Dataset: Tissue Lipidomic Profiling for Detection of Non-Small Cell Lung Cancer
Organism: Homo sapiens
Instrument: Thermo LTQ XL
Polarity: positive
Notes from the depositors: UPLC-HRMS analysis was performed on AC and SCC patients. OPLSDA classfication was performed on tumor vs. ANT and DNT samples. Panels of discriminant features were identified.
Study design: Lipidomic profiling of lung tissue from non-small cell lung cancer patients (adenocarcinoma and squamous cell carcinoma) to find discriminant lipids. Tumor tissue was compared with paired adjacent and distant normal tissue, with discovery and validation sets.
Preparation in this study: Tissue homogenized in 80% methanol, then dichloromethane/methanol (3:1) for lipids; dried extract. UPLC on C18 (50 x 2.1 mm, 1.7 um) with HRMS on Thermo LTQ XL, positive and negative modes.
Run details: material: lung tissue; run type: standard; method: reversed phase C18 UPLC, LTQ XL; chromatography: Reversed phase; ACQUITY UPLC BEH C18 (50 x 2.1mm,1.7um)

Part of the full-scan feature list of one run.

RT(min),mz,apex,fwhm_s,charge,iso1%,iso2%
9.04,658.411,1.6e5,23,-,-,-
9.04,377.218,1.5e5,14,-,-,-
9.04,693.613,1.5e5,12,-,-,-
9.04,184.133,1.5e5,38,-,-,-
9.06,822.692,3.7e5,94,-,-,-
9.06,117.066,3.6e5,747,-,-,-
9.06,156.102,2.5e5,609,-,-,-
9.06,202.108,1.8e5,50,-,-,-
9.06,201.113,1.8e5,16,-,-,-
9.06,788.626,1.6e5,46,-,-,-
9.06,145.076,1.4e5,13,-,-,-
9.06,285.334,1.4e5,16,-,-,-
9.08,137.107,2.5e5,379,-,-,-
9.08,217.108,2.0e5,52,-,-,-
9.08,166.123,1.8e5,11,-,-,-
9.10,712.234,3.0e5,19,1,60,-
9.10,160.087,2.8e5,231,-,-,-
9.10,135.092,2.3e5,352,-,-,-
9.10,283.263,2.2e5,116,-,-,-
9.10,181.108,1.9e5,37,-,-,-
9.10,256.227,1.7e5,16,-,-,-
9.10,382.044,1.6e5,13,-,-,-
9.10,510.325,1.5e5,13,-,-,-
9.10,193.108,1.4e5,7,-,-,-
9.12,630.618,2.6e5,16,-,-,-
9.12,700.217,2.1e5,15,-,-,-
9.12,466.337,1.9e5,147,-,-,-
9.12,211.133,1.7e5,20,-,-,-
9.12,227.128,1.6e5,22,-,-,-
9.12,543.343,1.5e5,20,-,-,-
9.12,132.138,1.4e5,22,-,-,-
9.14,359.028,2.6e5,24,-,-,-
9.14,141.066,2.6e5,611,-,-,-
9.14,725.229,2.2e5,9,-,-,-
9.14,180.102,2.1e5,27,-,-,-
9.14,294.243,2.0e5,55,-,-,-
9.14,171.048,1.7e5,14,-,-,-
9.14,101.071,1.7e5,34,-,-,-
9.14,361.366,1.7e5,11,-,-,-
9.14,201.149,1.6e5,16,-,-,-
9.14,127.039,1.5e5,13,-,-,-
9.16,355.069,2.1e5,7,-,-,-
9.16,113.108,1.9e5,101,-,-,-
9.16,504.319,1.9e5,49,-,-,-
9.16,181.122,1.7e5,13,-,-,-
9.16,188.128,1.7e5,39,-,-,-
9.18,699.218,3.2e5,20,-,-,-
9.18,167.081,2.2e5,388,-,-,-
9.18,179.093,1.5e5,22,-,-,-
9.20,642.630,2.6e5,22,-,-,-
9.20,256.300,1.6e5,20,-,-,-
9.20,184.170,1.5e5,48,-,-,-
9.22,684.252,3.6e5,18,-,-,-
9.22,153.066,2.5e5,584,-,-,-
9.22,392.313,1.6e5,6,-,-,-
9.22,367.121,1.5e5,19,-,-,-
9.22,502.316,1.5e5,11,-,-,-
9.24,125.090,3.1e5,361,-,-,-
9.24,150.091,1.9e5,109,-,-,-
9.24,176.082,1.8e5,78,-,-,-
9.24,170.154,1.8e5,51,-,-,-
9.24,556.442,1.6e5,9,-,-,-
9.24,188.118,1.5e5,8,-,-,-
9.26,494.368,2.4e5,263,-,-,-
9.26,173.209,2.3e5,600,-,-,-
9.26,713.611,2.2e5,61,-,-,-
9.26,153.091,2.1e5,143,-,-,-
9.26,121.076,1.5e5,8,-,-,-
9.26,135.080,1.5e5,9,-,-,-
9.28,526.431,2.3e5,119,-,-,-
9.28,1069.777,2.1e5,67,-,-,-
9.28,526.333,2.1e5,20,-,-,-
9.28,183.113,1.7e5,25,-,-,-
9.28,160.097,1.6e5,44,-,-,-
9.28,173.078,1.5e5,19,-,-,-
9.28,167.118,1.4e5,11,-,-,-
9.28,185.023,1.3e5,8,-,-,-
9.30,735.660,3.3e5,108,-,-,-
9.30,383.078,1.5e5,9,-,-,-
9.32,311.222,2.1e5,141,-,-,-
9.32,206.046,1.7e5,15,-,-,-
9.32,240.232,1.6e5,22,-,-,-
9.32,285.334,1.5e5,9,-,-,-
9.32,184.133,1.3e5,13,-,-,-
9.34,356.316,1.4e5,14,-,-,-
9.35,143.118,1.6e5,22,-,-,-
9.35,297.262,1.5e5,12,-,-,-
9.35,164.107,1.5e5,14,-,-,-
9.35,750.553,1.4e5,18,-,-,-
9.35,518.493,1.3e5,7,-,-,-
9.35,452.394,1.3e5,13,-,-,-
9.35,163.112,1.2e5,7,-,-,-
9.38,179.118,1.5e5,17,-,-,-
9.38,222.134,1.4e5,15,-,-,-
9.39,823.694,2.3e5,83,-,-,-
9.39,494.352,1.6e5,9,-,-,-
9.39,139.988,1.3e5,7,-,-,-
9.41,198.149,2.1e5,179,-,-,-
9.41,520.332,2.0e5,5,-,-,-
9.43,323.055,1.9e5,21,-,-,-
9.43,737.545,1.7e5,13,-,-,-
9.43,193.097,1.6e5,6,-,-,-
9.45,205.108,1.4e5,19,-,-,-
9.45,350.326,1.4e5,12,-,-,-
9.47,658.411,1.7e5,14,-,-,-
9.47,201.113,1.7e5,120,-,-,-
9.49,239.200,1.4e5,13,-,-,-
9.49,172.087,1.2e5,8,-,-,-
9.51,300.290,2.0e5,163,-,-,-
9.51,241.180,1.6e5,19,-,-,-
9.51,470.440,1.6e5,35,-,-,-
9.51,263.237,1.3e5,8,-,-,-
9.53,242.284,1.7e5,11,-,-,-
9.53,556.442,1.7e5,11,-,-,-
9.53,149.107,1.6e5,18,-,-,-
9.53,317.196,1.6e5,14,-,-,-
9.53,152.118,1.6e5,11,-,-,-
9.53,181.122,1.5e5,25,-,-,-
9.55,488.394,1.7e5,39,-,-,-
9.55,146.118,1.4e5,11,-,-,-
9.57,437.193,1.8e5,41,-,-,-
9.57,387.180,1.5e5,15,-,-,-
9.57,237.185,1.5e5,7,-,-,-
9.57,355.284,1.4e5,7,-,-,-
9.59,159.102,1.9e5,34,-,-,-
9.59,383.077,1.6e5,15,-,-,-
9.59,101.071,1.5e5,19,-,-,-
9.59,129.066,1.4e5,8,-,-,-
9.61,283.263,2.0e5,42,-,-,-
9.61,526.333,2.0e5,29,-,-,-
9.61,192.113,1.6e5,27,-,-,-
9.61,180.087,1.6e5,20,-,-,-
9.61,123.081,1.5e5,12,-,-,-
9.61,451.322,1.4e5,13,-,-,-
9.61,151.112,1.2e5,9,-,-,-
9.63,502.316,1.6e5,16,-,-,-
9.63,175.087,1.2e5,8,-,-,-
9.65,795.565,1.9e5,47,-,-,-
9.65,328.285,1.7e5,20,-,-,-
9.65,311.164,1.6e5,20,-,-,-
9.65,184.133,1.5e5,13,-,-,-
9.65,139.988,1.5e5,18,-,-,-
9.65,420.214,1.4e5,21,-,-,-
9.67,223.169,2.0e5,585,-,-,-
9.67,360.324,1.6e5,27,-,-,-
9.67,145.076,1.5e5,14,-,-,-
9.67,337.330,1.3e5,8,-,-,-
9.69,800.632,3.1e5,156,-,-,-
9.69,272.258,1.8e5,141,-,-,-
9.69,377.218,1.5e5,18,-,-,-
9.69,750.554,1.4e5,14,-,-,-
9.69,146.071,1.3e5,19,-,-,-
9.71,231.084,2.1e5,213,-,-,-
9.71,399.236,2.0e5,170,-,-,-
9.71,392.288,1.6e5,11,-,-,-
9.71,179.118,1.6e5,6,-,-,-
9.73,121.076,1.6e5,16,-,-,-
9.73,193.108,1.5e5,28,-,-,-
9.73,256.300,1.5e5,29,-,-,-
9.73,193.122,1.5e5,15,-,-,-
9.75,488.394,1.8e5,54,-,-,-
9.75,143.118,1.5e5,18,-,-,-
9.75,339.289,1.5e5,39,-,-,-
9.75,184.170,1.4e5,16,-,-,-
9.79,543.343,1.6e5,22,-,-,-
9.81,136.062,3.0e5,795,-,-,-
9.81,338.334,1.8e5,8,-,-,-
9.81,281.247,1.7e5,58,-,-,-
9.81,183.102,1.3e5,12,-,-,-
9.83,183.113,1.8e5,8,-,-,-
9.83,392.313,1.7e5,21,-,-,-
9.83,285.335,1.5e5,16,-,-,-
9.83,145.049,1.4e5,13,-,-,-
9.83,350.326,1.3e5,7,-,-,-
9.85,753.642,3.5e5,105,-,-,-
9.85,145.076,1.6e5,12,-,-,-
9.85,186.103,1.2e5,11,-,-,-
9.86,256.227,1.7e5,27,-,-,-
9.86,1028.554,1.7e5,13,-,-,-
9.86,172.087,1.5e5,25,-,-,-
9.86,338.325,1.3e5,7,-,-,-
9.88,380.337,2.0e5,95,-,-,-
9.88,537.535,1.5e5,9,-,-,-
9.88,133.101,1.3e5,16,-,-,-
9.88,121.127,1.2e5,8,-,-,-
9.90,170.066,1.5e5,15,-,-,-
9.90,129.066,1.4e5,18,-,-,-
9.90,123.081,1.4e5,15,-,-,-
9.90,255.232,1.2e5,5,-,-,-
9.92,122.097,2.5e5,273,-,-,-
9.92,312.253,1.7e5,40,-,-,-
9.92,280.162,1.7e5,15,-,-,-
9.92,152.118,1.6e5,9,-,-,-
9.92,168.102,1.4e5,8,-,-,-
9.94,108.056,1.8e5,70,-,-,-
9.94,612.592,1.6e5,16,-,-,-
9.94,502.316,1.3e5,21,-,-,-
9.96,205.108,2.0e5,21,-,-,-
9.96,168.113,2.0e5,177,-,-,-
9.96,273.167,2.0e5,152,-,-,-
9.96,790.671,1.3e5,5,-,-,-
9.98,279.093,1.9e5,100,-,-,-
9.98,246.101,1.9e5,106,-,-,-
9.98,241.180,1.5e5,11,-,-,-
9.98,146.118,1.5e5,12,-,-,-
9.98,212.118,1.5e5,40,-,-,-
10.00,156.077,1.9e5,140,-,-,-
10.00,801.635,1.9e5,31,-,-,-
10.00,239.200,1.5e5,18,-,-,-
10.00,246.243,1.5e5,46,-,-,-
10.00,387.180,1.5e5,20,-,-,-
10.02,180.102,1.7e5,67,-,-,-
10.02,121.127,1.4e5,14,-,-,-
10.02,169.134,1.2e5,11,-,-,-
10.02,193.097,1.2e5,9,-,-,-
10.04,206.046,1.9e5,83,-,-,-
10.04,510.325,1.5e5,26,-,-,-
10.06,146.071,1.6e5,13,-,-,-
10.06,355.284,1.5e5,12,-,-,-
10.06,186.222,1.3e5,16,-,-,-
10.08,173.078,1.8e5,35,-,-,-
10.08,154.086,1.5e5,38,-,-,-
10.08,255.232,1.4e5,11,-,-,-
10.10,614.887,2.4e5,82,-,-,-
10.10,357.232,2.2e5,237,-,-,-
10.10,188.128,1.8e5,38,-,-,-
10.10,294.243,1.6e5,56,-,-,-
10.10,669.553,1.5e5,18,-,-,-
10.12,326.305,1.7e5,75,-,-,-
10.12,150.091,1.4e5,15,-,-,-
10.14,176.082,1.7e5,62,-,-,-
10.14,183.113,1.7e5,54,-,-,-
10.14,240.232,1.7e5,96,-,-,-
10.14,184.133,1.5e5,26,-,-,-
10.16,170.154,1.8e5,8,-,-,-
10.16,328.284,1.7e5,14,-,-,-
10.16,152.118,1.4e5,11,-,-,-
10.18,346.331,2.0e5,140,-,-,-
10.18,193.108,1.7e5,11,-,-,-
10.18,592.873,1.7e5,12,-,-,-
10.18,736.663,1.6e5,15,-,-,-
10.18,168.102,1.5e5,14,-,-,-
10.18,166.123,1.4e5,18,-,-,-
10.18,256.300,1.2e5,7,-,-,-
10.18,367.121,1.2e5,6,-,-,-
10.20,135.117,1.3e5,11,-,-,-
10.22,184.170,1.5e5,22,-,-,-
10.22,157.097,1.5e5,9,-,-,-
10.22,494.351,1.4e5,8,-,-,-
10.22,325.113,1.3e5,6,-,-,-
10.22,267.232,1.2e5,12,-,-,-
10.24,143.118,1.8e5,51,-,-,-
10.24,101.071,1.6e5,51,-,-,-
10.24,170.066,1.6e5,20,-,-,-
10.24,146.118,1.5e5,48,-,-,-
10.24,334.235,1.4e5,13,-,-,-
10.24,510.325,1.2e5,13,-,-,-
10.26,392.288,1.7e5,60,-,-,-
10.26,211.133,1.5e5,59,-,-,-
10.26,570.457,1.4e5,16,-,-,-
10.28,406.351,1.8e5,13,-,-,-
10.28,669.658,1.5e5,12,-,-,-
10.28,256.227,1.3e5,12,-,-,-
10.28,154.086,1.3e5,11,-,-,-
10.28,133.101,1.3e5,19,-,-,-
10.28,205.108,1.2e5,7,-,-,-
10.30,356.316,2.0e5,122,-,-,-
10.30,279.093,1.9e5,21,-,-,-
10.30,1028.554,1.7e5,65,-,-,-
10.30,193.122,1.5e5,8,-,-,-
10.30,451.322,1.3e5,15,-,-,-
10.32,336.311,2.3e5,207,-,-,-
10.32,764.573,1.5e5,22,-,-,-
10.32,555.171,1.3e5,14,-,-,-
10.33,668.654,3.0e5,22,-,-,-
10.33,312.253,1.7e5,47,-,-,-
10.33,173.078,1.7e5,16,-,-,-
10.33,774.621,1.7e5,48,-,-,-
10.33,204.113,1.4e5,19,-,-,-
10.33,480.353,1.3e5,15,-,-,-
10.33,190.108,1.2e5,11,-,-,-
10.35,367.121,1.8e5,78,-,-,-
10.35,410.347,1.4e5,12,-,-,-
10.37,181.108,1.7e5,20,-,-,-
10.37,297.262,1.5e5,59,-,-,-
10.37,570.860,1.4e5,14,-,-,-
10.39,1072.307,2.9e5,22,1,89,101
10.39,624.236,2.5e5,25,-,-,-
10.39,159.102,1.9e5,92,-,-,-
10.39,526.333,1.8e5,42,-,-,-
10.39,502.316,1.5e5,16,-,-,-
10.41,167.081,1.9e5,143,-,-,-
10.41,640.624,1.8e5,13,-,-,-
10.41,722.647,1.5e5,29,-,-,-
10.41,726.461,1.5e5,19,-,-,-
10.41,328.285,1.2e5,11,-,-,-
10.43,170.154,1.7e5,21,-,-,-
10.43,278.269,1.6e5,13,-,-,-
10.43,311.164,1.3e5,18,-,-,-
10.43,309.206,1.3e5,9,-,-,-
10.43,183.138,1.2e5,20,-,-,-
10.45,172.087,1.7e5,12,-,-,-
10.45,184.170,1.5e5,8,-,-,-
10.45,121.126,1.4e5,16,-,-,-
10.47,355.283,1.6e5,18,-,-,-
10.47,179.093,1.4e5,13,-,-,-
10.47,780.664,1.4e5,13,-,-,-
10.49,341.305,1.9e5,76,-,-,-
10.49,520.333,1.9e5,101,-,-,-
10.49,181.122,1.8e5,98,-,-,-
10.49,145.076,1.6e5,19,-,-,-
10.49,325.113,1.5e5,8,-,-,-
10.49,291.272,1.5e5,13,-,-,-
10.49,377.218,1.4e5,12,-,-,-
10.49,160.097,1.3e5,9,-,-,-
10.49,737.545,1.2e5,11,-,-,-
10.51,848.271,2.7e5,33,1,65,-
10.51,277.216,1.9e5,116,-,-,-
10.51,154.005,1.5e5,14,-,-,-
10.53,193.108,1.4e5,7,-,-,-
10.53,205.108,1.4e5,14,-,-,-
10.55,164.118,1.9e5,146,-,-,-
10.55,152.107,1.8e5,53,-,-,-
10.55,181.097,1.8e5,18,-,-,-
10.55,587.548,1.7e5,27,-,-,-
10.55,222.134,1.3e5,20,-,-,-
10.55,285.334,1.3e5,18,-,-,-
10.55,225.148,1.3e5,7,-,-,-
10.57,622.613,3.8e5,35,-,-,-
10.57,850.271,1.5e5,13,-,-,-
10.57,135.117,1.2e5,11,-,-,-
10.59,179.118,1.8e5,125,-,-,-
10.59,157.097,1.6e5,20,-,-,-
10.59,184.133,1.5e5,19,-,-,-
10.59,181.108,1.4e5,22,-,-,-
10.59,283.190,1.4e5,9,-,-,-
10.59,172.087,1.4e5,19,-,-,-
10.61,669.553,1.8e5,22,-,-,-
10.61,446.254,1.5e5,13,-,-,-
10.61,256.300,1.4e5,14,-,-,-
10.61,564.359,1.3e5,11,-,-,-
10.61,161.071,1.2e5,9,-,-,-
10.65,188.128,2.0e5,62,-,-,-
10.65,121.086,1.9e5,19,-,-,-
10.65,451.322,1.4e5,19,-,-,-
10.65,363.330,1.3e5,7,-,-,-
10.67,293.211,2.0e5,256,-,-,-
10.67,323.055,1.8e5,79,-,-,-
10.67,470.440,1.7e5,53,-,-,-
10.67,160.097,1.5e5,18,-,-,-
10.67,754.618,1.5e5,14,-,-,-
10.67,193.097,1.3e5,19,-,-,-
10.69,153.091,2.1e5,87,-,-,-
10.69,623.617,1.9e5,41,-,-,-
10.69,135.102,1.6e5,42,-,-,-
10.69,281.247,1.5e5,14,-,-,-
10.71,387.180,1.4e5,6,-,-,-
10.73,182.092,1.5e5,15,-,-,-
10.73,480.353,1.2e5,9,-,-,-
10.73,570.457,1.2e5,14,-,-,-
10.75,139.988,1.4e5,21,-,-,-
10.75,774.620,1.4e5,14,-,-,-
10.75,158.071,1.3e5,15,-,-,-
10.75,311.164,1.2e5,7,-,-,-
10.77,137.096,1.9e5,120,-,-,-
10.77,761.609,1.8e5,59,-,-,-
10.77,237.185,1.7e5,70,-,-,-
10.77,202.108,1.6e5,38,-,-,-
10.77,212.118,1.5e5,38,-,-,-
10.77,149.107,1.4e5,20,-,-,-
10.77,179.093,1.3e5,6,-,-,-
10.79,283.263,2.2e5,99,-,-,-
10.79,170.154,1.7e5,62,-,-,-
10.79,199.097,1.3e5,9,-,-,-
10.80,722.648,1.7e5,6,-,-,-
10.80,556.442,1.6e5,58,-,-,-
10.82,173.078,1.8e5,56,-,-,-
10.82,133.101,1.6e5,6,-,-,-
10.82,167.118,1.5e5,16,-,-,-
10.82,146.071,1.5e5,39,-,-,-
10.82,241.180,1.5e5,20,-,-,-
10.82,205.108,1.3e5,8,-,-,-
10.82,135.080,1.3e5,8,-,-,-
10.84,317.196,1.6e5,25,-,-,-
10.84,150.091,1.6e5,40,-,-,-
10.84,132.138,1.5e5,20,-,-,-
10.84,523.601,1.4e5,16,-,-,-
10.84,163.112,1.1e5,14,-,-,-
10.86,419.315,1.3e5,7,-,-,-
10.86,151.035,1.3e5,8,-,-,-
10.86,164.107,1.2e5,8,-,-,-
10.88,211.133,1.5e5,20,-,-,-
10.88,181.097,1.3e5,7,-,-,-
10.88,377.218,1.2e5,9,-,-,-
10.90,392.313,1.7e5,59,-,-,-
10.90,623.618,1.7e5,12,-,-,-
10.90,166.123,1.6e5,43,-,-,-
10.90,822.692,1.5e5,28,-,-,-
10.90,121.076,1.4e5,63,-,-,-
10.90,241.216,1.4e5,36,-,-,-
